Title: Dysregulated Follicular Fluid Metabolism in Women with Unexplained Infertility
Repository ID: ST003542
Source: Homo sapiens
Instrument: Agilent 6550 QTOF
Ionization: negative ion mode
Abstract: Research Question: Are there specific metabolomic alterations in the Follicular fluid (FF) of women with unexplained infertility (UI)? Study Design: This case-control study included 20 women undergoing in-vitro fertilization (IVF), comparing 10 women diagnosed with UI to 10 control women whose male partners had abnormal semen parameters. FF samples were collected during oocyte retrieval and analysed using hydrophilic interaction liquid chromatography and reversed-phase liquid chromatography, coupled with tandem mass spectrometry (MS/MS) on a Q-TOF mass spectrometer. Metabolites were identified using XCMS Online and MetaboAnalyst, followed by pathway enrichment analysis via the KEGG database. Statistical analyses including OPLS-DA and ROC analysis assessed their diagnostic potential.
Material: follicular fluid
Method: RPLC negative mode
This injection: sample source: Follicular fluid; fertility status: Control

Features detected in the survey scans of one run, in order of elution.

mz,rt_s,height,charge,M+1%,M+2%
178.9900,321,7.9e2,-,-,-
421.0019,321,6.4e2,-,-,-
131.8880,321,6.3e2,-,-,-
328.9905,321,6.1e2,-,-,-
218.9851,321,5.9e2,-,-,-
252.9832,321,5.6e2,-,-,-
174.9186,321,5.4e2,-,-,-
238.9942,321,4.5e2,-,-,-
190.9920,321,4.0e2,-,-,-
317.1723,321,3.8e2,-,-,-
514.9901,321,3.6e2,-,-,-
175.8357,322,9.3e2,-,-,-
298.9854,322,7.2e2,-,-,-
384.9961,322,6.9e2,-,-,-
381.1821,322,6.9e2,-,-,-
416.9884,322,6.2e2,-,-,-
181.8370,322,6.0e2,-,-,-
156.9203,322,5.6e2,-,-,-
489.0006,322,5.5e2,-,-,-
112.9827,322,5.4e2,-,-,-
210.8930,322,4.8e2,-,-,-
456.2210,322,3.8e2,-,-,-
207.0019,322,3.6e2,-,-,-
436.0022,322,3.5e2,-,-,-
132.8771,323,1.4e3,-,-,-
167.0147,323,1.2e3,-,-,-
170.8337,323,1.1e3,-,-,-
152.8775,323,1.0e3,-,-,-
173.8387,323,9.2e2,-,-,-
281.0007,323,7.3e2,-,-,-
112.9339,323,5.2e2,-,-,-
424.9953,323,5.1e2,-,-,-
498.9946,323,4.9e2,-,-,-
194.8910,323,4.8e2,-,-,-
110.9046,323,4.1e2,-,-,-
215.0295,323,4.0e2,-,-,-
223.8416,324,2.2e3,-,-,-
132.8810,324,1.6e3,-,-,-
157.8590,324,1.1e3,-,-,-
368.9843,324,8.2e2,-,-,-
